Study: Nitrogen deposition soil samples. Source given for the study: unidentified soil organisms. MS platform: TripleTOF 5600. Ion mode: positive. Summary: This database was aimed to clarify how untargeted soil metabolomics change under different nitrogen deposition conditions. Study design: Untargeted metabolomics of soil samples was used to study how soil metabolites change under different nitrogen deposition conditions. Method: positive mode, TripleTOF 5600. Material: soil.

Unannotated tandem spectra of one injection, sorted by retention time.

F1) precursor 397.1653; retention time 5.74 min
Mass = 355.0870 341.1018 341.0870 341.0612 337.0757 333.1740 326.0509 323.0909 311.0132 295.0681 165.0493 147.0423 137.0566 133.0304
norm. int. = 19 14 19 100 14 14 73 93 9 13 8 15 6 12

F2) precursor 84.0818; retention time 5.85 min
Mass = 68.0461 67.9940 57.9378 53.0037 43.0563 42.0365 41.9106 41.0424
norm. int. = 4 3 3 3 20 100 2 19

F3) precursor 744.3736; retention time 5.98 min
Mass = 432.2388 416.2097 415.2100 397.1983 330.1750 312.2451 295.1183 281.1401 135.0804 129.0571 120.0893 119.0848
norm. int. = 25 7 100 3 2 3 3 6 7 3 2 24

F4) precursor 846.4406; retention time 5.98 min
Mass = 432.2381 415.2112 295.1199 281.1393 135.0809 119.0858
norm. int. = 22 100 3 9 7 24

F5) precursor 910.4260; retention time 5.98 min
Mass = 910.4208 893.3787 549.2659 549.2443 431.1903 416.2102 415.2066 345.1504 281.1388 241.1060 155.0692 135.0811 119.0854 69.0357
norm. int. = 100 38 8 8 9 8 91 8 14 9 23 28 54 9

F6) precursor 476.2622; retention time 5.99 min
Mass = 415.2177 415.2019 397.2027 281.1518 147.0661 135.0824 133.0663 119.0859 117.0742 107.0883 91.0556 69.0345 60.0851 55.0579
norm. int. = 23 22 2 7 5 31 3 100 5 9 4 5 6 3

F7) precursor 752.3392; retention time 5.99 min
Mass = 438.1899 437.1961 415.2081 338.2654 338.1393 337.2568 336.2524 290.2715
norm. int. = 8 20 5 13 100 4 3 20

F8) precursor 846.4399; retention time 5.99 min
Mass = 432.2368 416.4602 416.2250 416.2095 415.2095 397.2016 295.1181 281.1384 135.0805 119.0856
norm. int. = 24 2 4 12 100 3 3 12 8 23

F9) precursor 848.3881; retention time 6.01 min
Mass = 434.2447 434.1838 433.2407 432.2372 417.2182 416.2158 415.2121 367.1476 282.1421 281.1382 136.0838 135.0807 120.0890 119.0859
norm. int. = 19 3 24 18 68 100 69 3 6 9 4 11 16 42

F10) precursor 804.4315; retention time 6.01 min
Mass = 432.2377 416.2131 415.2120 397.2006 390.2247 295.1158 281.1420 135.0803 119.0861
norm. int. = 23 3 100 6 4 2 10 8 33

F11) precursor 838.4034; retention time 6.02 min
Mass = 838.4048 821.4004 445.2166 437.1870 433.2396 432.2361 431.2060 423.2003 416.2348 415.2084 359.1665 169.0878 155.0703 119.0836
norm. int. = 100 12 21 14 25 21 39 21 14 77 19 18 43 13

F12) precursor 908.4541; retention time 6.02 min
Mass = 494.2549 492.2518 438.1898 437.1976 432.2391 416.2037 415.2140 295.1204 281.1401 135.0838 119.0869 80.0508
norm. int. = 100 2 9 8 6 6 64 4 4 4 14 23

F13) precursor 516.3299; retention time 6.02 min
Mass = 453.1629 453.1418 382.0752 250.0250 248.0046 231.0666 229.0667 166.9985 124.9915 119.0821 107.0849 102.1278 102.0888 80.0479
norm. int. = 18 4 24 11 3 5 21 10 14 13 5 100 5 2

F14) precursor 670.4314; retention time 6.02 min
Mass = 439.2997 415.2072 256.2262 239.1485 181.0975 135.0748 119.0867 102.1301 98.9739
norm. int. = 18 100 37 17 3 13 86 2 4

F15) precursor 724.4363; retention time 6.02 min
Mass = 438.2003 437.2003 437.1796 415.2191 310.2423 293.2113 292.2296 281.1479 275.2083 179.1375 177.1270 135.0824 129.0540 119.0871
norm. int. = 22 3 11 18 22 37 100 3 27 3 4 7 4 29

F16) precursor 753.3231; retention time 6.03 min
Mass = 735.2239 633.2644 440.2075 438.1967 437.1960 415.2111 339.2704 339.1281 338.2596 338.1425 283.0651 271.0619 135.0800 119.0863
norm. int. = 7 6 7 18 24 62 16 100 21 36 12 9 14 56

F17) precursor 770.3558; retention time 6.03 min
Mass = 717.2373 460.2654 438.2029 432.2371 416.2258 415.2086 397.2056 356.1687 339.1339 338.2720 281.1403 278.0970 135.0815 119.0859
norm. int. = 3 4 4 25 3 100 2 7 8 3 12 3 4 29

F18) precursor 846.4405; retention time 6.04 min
Mass = 432.2388 415.2109 397.2013 295.1180 281.1390 135.0811 119.0863
norm. int. = 26 100 2 2 9 7 24

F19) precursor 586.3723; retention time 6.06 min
Mass = 415.2054 397.2005 281.1331 277.1159 173.0955 147.0613 135.0798 129.0579 119.0860 111.0452 107.0869 91.0554
norm. int. = 48 7 15 6 2 2 28 3 100 3 3 3

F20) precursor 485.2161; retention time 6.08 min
Mass = 409.1644 353.1152 353.0931 341.0985 323.1054 275.0858 261.1091 247.0725 237.1135 235.0919 177.0527 175.0339 161.0593 59.0503
norm. int. = 100 37 62 19 15 14 13 16 40 14 22 22 78 21

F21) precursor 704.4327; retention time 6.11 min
Mass = 687.4106 669.4199 642.3740 588.3300 574.3200 543.3194 522.3255 489.2740 475.2458 395.1871 376.1876 332.2203 279.2347 277.1185
norm. int. = 100 6 9 5 5 13 10 5 7 17 13 9 5 7

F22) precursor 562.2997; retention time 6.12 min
Mass = 545.2808 545.2498 425.1951 425.1734 323.1268 291.0936 263.0999 227.1323 173.0803 163.0494 155.0679 137.0627 121.0293 107.0509
norm. int. = 19 13 20 7 100 27 7 7 8 7 4 31 6 19

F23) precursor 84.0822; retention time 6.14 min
Mass = 68.0492 57.9352 53.0124 43.0582 42.0371 41.0423
norm. int. = 4 10 7 15 100 31

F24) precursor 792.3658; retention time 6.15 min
Mass = 792.3562 775.3221 693.4453 693.4159 693.3776 517.2192 499.2095 431.1859 413.1821 345.1608 327.1434 241.1047 155.0710 69.0343
norm. int. = 100 6 3 6 18 6 7 12 5 8 8 16 23 8

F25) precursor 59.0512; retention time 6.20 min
Mass = 59.0486 44.0273 43.0196 42.0142 41.0411
norm. int. = 8 4 100 23 7

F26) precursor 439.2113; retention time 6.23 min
Mass = 439.2117 393.1704 383.1588 325.1046 269.0501 233.0810 219.0673 203.1025 189.0873 177.0590 171.0792 165.0562 163.0787 151.0760
norm. int. = 65 32 45 32 43 57 72 68 41 48 39 48 46 100

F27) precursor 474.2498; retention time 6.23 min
Mass = 439.2295 439.1984 383.1523 367.1435 361.2491 295.0587 233.0778 219.0654 205.1249 177.0534 151.0748 149.0588 137.0565 107.0823
norm. int. = 14 41 100 9 6 13 16 14 5 9 16 7 10 8

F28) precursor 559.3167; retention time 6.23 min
Mass = 559.3098 541.3014 541.2875 364.2351 355.1049 186.0922 177.1286 171.0783 159.1203 150.0937 145.1017 105.0741
norm. int. = 63 31 10 34 25 18 12 83 6 100 27 5

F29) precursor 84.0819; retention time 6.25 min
Mass = 68.0500 57.9357 43.0564 42.0372 42.0135 41.0419
norm. int. = 3 6 13 100 2 43

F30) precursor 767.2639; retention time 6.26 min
Mass = 749.2878 749.2301 711.1725 673.2163 655.1816 579.1855 551.1895 411.1398 385.1442 383.1299 329.0968 307.0947 289.0872 121.0289
norm. int. = 4 22 8 100 9 5 5 3 32 10 12 5 6 4

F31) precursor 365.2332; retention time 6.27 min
Mass = 365.2302 335.0898 91.0545 72.0817
norm. int. = 100 17 15 1

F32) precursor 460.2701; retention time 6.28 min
Mass = 460.2704 425.2721 135.0796 133.0627 119.0850 107.0840 105.0681 88.0785 85.0306 57.0356 46.0710
norm. int. = 23 22 42 8 100 48 11 3 7 11 12

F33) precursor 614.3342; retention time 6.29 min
Mass = 597.3721 597.2720 591.3375 573.3453 573.3009 545.2941 527.3093 527.2736 509.2949 491.2829 361.1049 80.0481
norm. int. = 13 10 8 5 100 2 83 7 12 16 2 3

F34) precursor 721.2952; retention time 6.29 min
Mass = 721.2882 691.2298 665.2193 665.1755 527.3158 367.1395 353.1362 351.1139 337.2307 337.1075 323.0980 299.1089 297.0726 273.1159
norm. int. = 100 1 9 3 5 1 5 2 3 2 1 3 3 3

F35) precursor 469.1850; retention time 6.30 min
Mass = 469.1906 451.1856 395.1104 393.1303 365.1308 245.0869 217.0844 203.1096 199.0812 191.0332 185.0600 177.0540 161.0580 135.0811
norm. int. = 12 3 3 100 5 7 19 6 3 2 2 5 21 2

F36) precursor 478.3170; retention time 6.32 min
Mass = 478.3195 443.3051 434.2552 418.1405 277.2160 251.1987 181.0869 159.1142 147.0796 135.1132 91.0575 83.0845 46.0746 46.0682
norm. int. = 100 23 15 2 9 7 3 3 4 4 2 4 2 7

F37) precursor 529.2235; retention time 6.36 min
Mass = 529.2217 511.2129 315.1501 270.1193 251.1189 247.1088 219.1201 198.0651 197.0797 197.0668 182.0837 180.0476 164.0699 138.0024
norm. int. = 100 18 6 2 18 9 4 2 2 3 3 10 11 3

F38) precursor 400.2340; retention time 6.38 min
Mass = 400.2393 354.2290 336.2361 336.2226 210.0827 73.0282
norm. int. = 53 21 15 100 20 5

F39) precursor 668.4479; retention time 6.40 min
Mass = 668.4431 460.1139 278.2486 261.2212 193.0994 193.0886 163.0644 161.0590 145.1019 133.0671 109.0965 95.0887 79.0553
norm. int. = 29 24 100 12 16 8 14 14 9 13 12 4 3

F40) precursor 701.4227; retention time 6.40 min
Mass = 701.4316 683.4483 683.3977 673.4206 665.6225 665.5741 602.3219 536.3608 441.2854 401.3475 384.3206 376.1752 233.1667 181.0813
norm. int. = 100 29 15 15 29 51 7 7 24 17 22 33 9 8

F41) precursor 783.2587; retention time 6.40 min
Mass = 783.2646 765.2508 747.2236 734.2707 674.2101 674.1837 671.2038 659.2021 633.1894 631.2100 617.1823 517.1747 249.0891 107.0519
norm. int. = 9 100 5 8 9 11 9 45 21 7 7 5 9 5

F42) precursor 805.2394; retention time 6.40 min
Mass = 787.2651 674.1758 383.1447 367.1525 318.2400
norm. int. = 49 90 23 100 31

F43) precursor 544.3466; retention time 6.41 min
Mass = 445.2703 445.2375 431.2755 425.1926 323.1432 323.1228 291.0955 276.0844 260.0816 219.1158 185.1312 120.0800 86.0957 85.0658
norm. int. = 14 28 14 68 12 100 34 11 16 19 18 14 12 9

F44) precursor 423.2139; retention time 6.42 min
Mass = 423.2146 391.1662 367.1505 233.1179 221.1231 191.1126 191.0996 189.0877 180.1054 153.1280 149.0605 105.0682
norm. int. = 38 15 100 11 78 41 61 77 20 18 32 8

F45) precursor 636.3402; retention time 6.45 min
Mass = 636.3422 573.2354 485.2161 383.1747 383.1475 351.1356 322.2852 291.0892 278.2534 231.1039 155.0708 139.0547 69.0358
norm. int. = 9 16 68 20 100 6 6 12 14 3 4 8 3

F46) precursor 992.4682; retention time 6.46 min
Mass = 992.4656 969.4399 969.4075 969.3724 367.1346 327.1517 281.1045 241.1096 155.0669
norm. int. = 100 11 8 39 3 3 1 1 3

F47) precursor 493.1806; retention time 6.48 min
Mass = 475.2387 401.1319 171.0828 164.0767 163.0753 160.0855 159.0795 145.0647 134.0691 133.0633 121.0670 107.0511 105.0716 91.0516
norm. int. = 51 23 53 44 88 53 92 51 45 100 43 52 30 30

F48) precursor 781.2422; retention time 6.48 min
Mass = 763.2810 763.2282 685.1814
norm. int. = 16 100 8

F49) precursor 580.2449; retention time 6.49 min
Mass = 327.1554 245.1104 227.0949 209.0779 203.1463 127.0464 109.0316 101.0599 84.0552 83.0504 69.0394 55.0554 46.0679
norm. int. = 4 53 80 23 3 7 7 15 9 100 3 11 4

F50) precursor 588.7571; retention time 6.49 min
Mass = 353.1326 327.1580 327.1417 278.2475 245.1277 245.1047 227.0924 209.0764 131.0544 101.0603 97.0301 84.0541 83.0504 55.0593
norm. int. = 10 10 44 12 8 39 81 5 6 9 12 7 100 9

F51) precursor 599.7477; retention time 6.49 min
Mass = 599.7440 540.1661 499.6708 366.1011 336.1037 327.1442 281.0720 235.0272 227.0889 139.0062 101.0621 97.0302 83.0504 55.0582
norm. int. = 16 21 56 15 19 62 13 15 57 16 16 17 100 17

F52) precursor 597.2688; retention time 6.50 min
Mass = 507.1985 489.2014 471.1781 453.1798 328.1385 327.1443 245.1030 227.0918 209.0815 127.0397 101.0610 83.0505 81.0356 55.0573
norm. int. = 14 39 15 15 11 85 63 87 28 11 17 100 10 11

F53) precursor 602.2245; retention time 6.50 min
Mass = 602.2257 584.3557 574.3600 557.3495 489.3056 489.2932 376.2252 277.1559 263.1427 242.1481 227.1780 199.1848 101.0598 83.0487
norm. int. = 100 24 5 16 39 10 21 11 11 7 13 16 7 13

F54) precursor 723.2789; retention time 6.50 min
Mass = 723.2750 667.2121 667.1699 655.2094 649.1996 611.1547 383.1473 381.1298 367.1175 365.1059 339.1197 327.0868 313.0680 311.0524
norm. int. = 43 100 10 14 34 43 8 27 22 15 22 12 22 11

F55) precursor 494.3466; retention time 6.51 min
Mass = 183.1035 163.0761 159.0751 148.0852 145.0679 135.0804 133.0680 105.0670 91.0637 81.0661 80.0513
norm. int. = 53 50 98 71 47 68 45 100 19 18 35

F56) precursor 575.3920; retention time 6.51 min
Mass = 558.3699 558.3542 445.2865 431.2958 346.2236 219.1357 86.1042
norm. int. = 100 39 17 23 5 12 3

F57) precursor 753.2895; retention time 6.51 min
Mass = 753.2808 735.2734 735.2294 721.2429 697.2425 697.2188 681.2611 679.1974 397.1382 383.1501 369.1345 343.0898 341.0590 329.1040
norm. int. = 73 100 24 66 41 76 29 26 31 33 30 39 25 30

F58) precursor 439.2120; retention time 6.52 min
Mass = 439.2067 383.1443 365.1281 311.0909 221.1192 207.1035 189.0906 174.0687 171.0828 165.0544 161.0976 151.0408 133.0676 107.0450
norm. int. = 66 100 12 27 31 78 89 35 16 21 24 11 19 14

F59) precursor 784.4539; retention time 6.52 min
Mass = 766.2070 735.2889 735.2581 485.1762 456.2152 455.2059 439.2181 399.1502 330.1747 277.2104 174.0574 163.0739 133.0680
norm. int. = 7 10 3 11 5 100 3 19 12 3 7 5 6

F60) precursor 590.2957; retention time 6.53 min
Mass = 573.2896 573.2626 555.2731 555.2504 469.1948 321.1702 302.3057 297.0382 295.2455 261.2205 235.0948 217.0830 155.0744 149.0248
norm. int. = 34 68 100 70 51 59 33 30 38 36 34 37 29 40

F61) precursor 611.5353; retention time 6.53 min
Mass = 566.3693 357.0866 357.0733 318.2358 317.2352 316.2837 316.2247 298.2743 278.2640 278.2511 245.2262 235.1074 221.0865
norm. int. = 4 3 6 30 9 6 100 25 6 14 11 10 8

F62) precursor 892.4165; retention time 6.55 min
Mass = 892.4073 455.1976 327.1454 241.1102 209.0754 155.0697 69.0343
norm. int. = 100 8 16 10 2 28 7

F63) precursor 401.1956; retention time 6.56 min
Mass = 345.1339 333.1443 333.1288 235.1291 179.0720 167.0694 153.0538 149.0595 119.0898 79.0553 69.0720
norm. int. = 100 15 15 24 27 88 89 5 17 4 43

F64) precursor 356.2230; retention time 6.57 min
Mass = 303.2336 267.9972 92.0597 89.0577 80.0503 77.0401 74.0461 73.0462
norm. int. = 41 10 17 11 100 5 5 20

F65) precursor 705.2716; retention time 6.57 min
Mass = 649.2159 299.0902 299.0667 131.0875
norm. int. = 15 100 4 4

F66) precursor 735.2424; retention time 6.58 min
Mass = 735.2515 679.2350 679.1971 679.1733 667.1708 649.1691 527.1459 395.1130 369.1317 367.1740 367.1153 329.1055 311.0558 299.0618
norm. int. = 83 18 22 32 17 11 17 100 70 13 45 20 32 11

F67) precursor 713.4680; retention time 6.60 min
Mass = 696.4529 696.4228 668.4700 668.4189 651.4201 583.3657 538.3462 538.3298 484.2867 470.2857 371.2086 357.1934 326.2454 258.1208
norm. int. = 100 45 10 12 7 29 6 6 7 7 5 7 5 6

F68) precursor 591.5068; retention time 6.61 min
Mass = 296.2596 294.2466 294.2366 280.2646 279.2337 278.2478 277.2117 261.2222 235.1669 161.1328 151.1142 121.1027 109.1014 95.0876
norm. int. = 100 57 24 44 56 18 65 31 11 9 15 26 10 9

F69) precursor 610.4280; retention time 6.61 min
Mass = 515.3777 455.3749 455.3521 438.3496 437.3382 356.0690 355.0696 341.2814 316.2296 311.2370 280.2627 263.2446 245.1885 221.0781
norm. int. = 50 18 29 18 86 28 75 21 37 33 100 17 16 16

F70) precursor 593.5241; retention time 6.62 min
Mass = 437.3427 298.2708 296.2585 280.2672 279.2275 278.2477 263.2350 261.2220 243.2064 219.2097 149.1332 123.1142 121.1009 113.0991
norm. int. = 27 9 63 100 26 18 31 16 17 8 11 8 7 6

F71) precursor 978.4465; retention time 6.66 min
Mass = 978.4465 960.4200 925.6223 585.2420 492.2249 413.2003 413.1729 413.1609 359.1662 327.1561 255.1202 241.1033 155.0703 69.0330
norm. int. = 100 9 12 7 5 6 5 2 6 6 5 11 10 3

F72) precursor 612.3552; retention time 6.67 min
Mass = 612.3613 571.3038 571.2826 357.0639 357.0559 355.0863 355.0677 316.2212 263.2401 225.0895 193.0912 163.0736 133.0647 107.0486
norm. int. = 41 28 23 45 27 27 53 100 31 28 39 69 84 44

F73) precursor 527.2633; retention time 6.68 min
Mass = 425.1825 393.1767 393.1518 323.1238 311.1217 301.1568 301.1399 291.1046 259.0789 217.0842 199.0769 179.0692 161.0629 137.0570
norm. int. = 19 100 18 82 16 16 21 57 32 18 39 16 29 34

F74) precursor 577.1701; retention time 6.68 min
Mass = 549.1792 546.1544 545.1579 534.1775 534.1420 518.1422 490.1729 426.1971 345.1586 324.1385 281.2666 161.0623 155.0726 131.0512
norm. int. = 99 38 19 28 83 18 36 100 30 22 24 20 45 28

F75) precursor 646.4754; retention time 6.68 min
Mass = 646.4706 629.4452 534.1670 334.2228 290.2724 215.2070 119.0869
norm. int. = 100 40 15 6 42 5 7

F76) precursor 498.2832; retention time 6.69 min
Mass = 463.3550 165.0908 147.1183 147.0827 135.0780 133.0966 133.0649 91.0557 87.0453
norm. int. = 12 7 28 67 27 7 100 17 5

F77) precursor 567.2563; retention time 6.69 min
Mass = 567.2496 539.3411 465.1953 323.1354 303.1291 280.2647 263.2390 195.0445 179.0690 163.0726 161.0588 147.0446 133.0658 131.0500
norm. int. = 100 6 19 10 11 17 9 8 7 16 8 7 10 50

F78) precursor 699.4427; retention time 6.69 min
Mass = 681.4276 681.4175 653.4313 534.3636 421.2773 322.2246 320.2614 209.1307 167.1205
norm. int. = 59 20 10 26 100 13 20 5 15

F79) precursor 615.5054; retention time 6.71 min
Mass = 597.4021 347.2088 320.2550 319.3076 318.3181 318.3001 318.2423
norm. int. = 5 13 25 2 6 18 100

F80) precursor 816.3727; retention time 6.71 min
Mass = 816.3721 325.1428 277.1236 251.1549 107.0531
norm. int. = 100 11 10 3 10

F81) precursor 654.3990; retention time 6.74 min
Mass = 619.3484 619.2817 369.1685 368.1628 367.1585 269.2120 251.2024 235.2141 167.1451 163.0768 145.0655 133.0662 109.1062 107.0505
norm. int. = 23 12 45 9 45 74 100 18 20 26 21 21 11 17

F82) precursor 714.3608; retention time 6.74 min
Mass = 714.3668 679.2890 641.1837 641.1456 580.3477 439.1903 325.1445 291.1414 211.0828 181.0888 163.0762 147.0798 145.0643 121.0699
norm. int. = 100 21 13 25 36 8 23 10 6 12 24 9 13 7

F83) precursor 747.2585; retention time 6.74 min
Mass = 747.2543 729.2279 719.2516 634.1852 607.1606 566.1532 566.1297 566.0944 549.0848 521.0897 477.1876 421.1805 393.0658 353.1132
norm. int. = 100 12 10 14 4 2 2 3 7 4 3 2 3 2

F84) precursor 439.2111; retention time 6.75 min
Mass = 421.1985 383.1378 383.1074 380.2101 367.1498 365.1369 262.1232 237.1140 221.1060 191.1073 173.0938 149.0592 135.0795 135.0450
norm. int. = 14 26 22 13 25 17 14 44 13 100 32 15 10 12

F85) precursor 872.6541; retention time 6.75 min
Mass = 604.4348 602.3904 575.3634 560.3693 559.3765 558.3655 530.3696 513.3438 445.2781 411.2896 351.2630 333.1935 332.1937 298.2077
norm. int. = 4 3 7 12 11 100 16 7 17 4 2 2 4 2

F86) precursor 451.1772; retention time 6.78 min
Mass = 451.1744 433.1595 387.1158 261.0748 233.0806 219.0668 215.0766 203.1081 201.0923 182.0877 175.0386 163.0721 147.0444 59.0506
norm. int. = 100 16 7 20 52 11 6 21 13 6 11 8 12 6

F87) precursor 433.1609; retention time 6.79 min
Mass = 217.0457 203.1081 195.0302 189.0934 185.1028 175.0339 171.0804 155.0888 147.0476 136.1111 133.0660 121.0677 119.0858 91.0529
norm. int. = 24 100 4 7 11 11 7 7 11 13 3 4 4 5

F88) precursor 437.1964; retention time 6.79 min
Mass = 437.1914 419.1902 381.1359 353.1355 285.0739 282.0522 237.1086 213.0899 207.1017 203.1155 191.1048 189.0915 171.0786 143.0840
norm. int. = 100 13 12 41 18 12 26 9 11 12 21 78 30 10

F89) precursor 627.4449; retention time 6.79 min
Mass = 573.4240 330.1712 318.2379 297.2579 296.2673 280.2639 263.2453 263.2326 245.2274 207.0977 163.0695 145.0658 133.0611 109.1014
norm. int. = 6 43 26 9 7 100 23 13 44 8 10 6 16 6

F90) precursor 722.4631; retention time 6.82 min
Mass = 705.2435 666.1945 488.1808 425.2743 425.1954 369.1406 369.1264 351.1287 320.2572 318.2379 313.0744 296.2667 280.2628 263.2390
norm. int. = 13 24 10 10 82 11 17 23 14 100 41 10 61 21

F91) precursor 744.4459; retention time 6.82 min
Mass = 744.4386 449.1440 447.2894 429.1512 338.2553 320.2592 319.2598 319.2396 318.2388 298.2721 280.2629 263.2287 147.0856 121.1044
norm. int. = 42 6 4 6 2 100 2 6 13 3 39 6 3 2
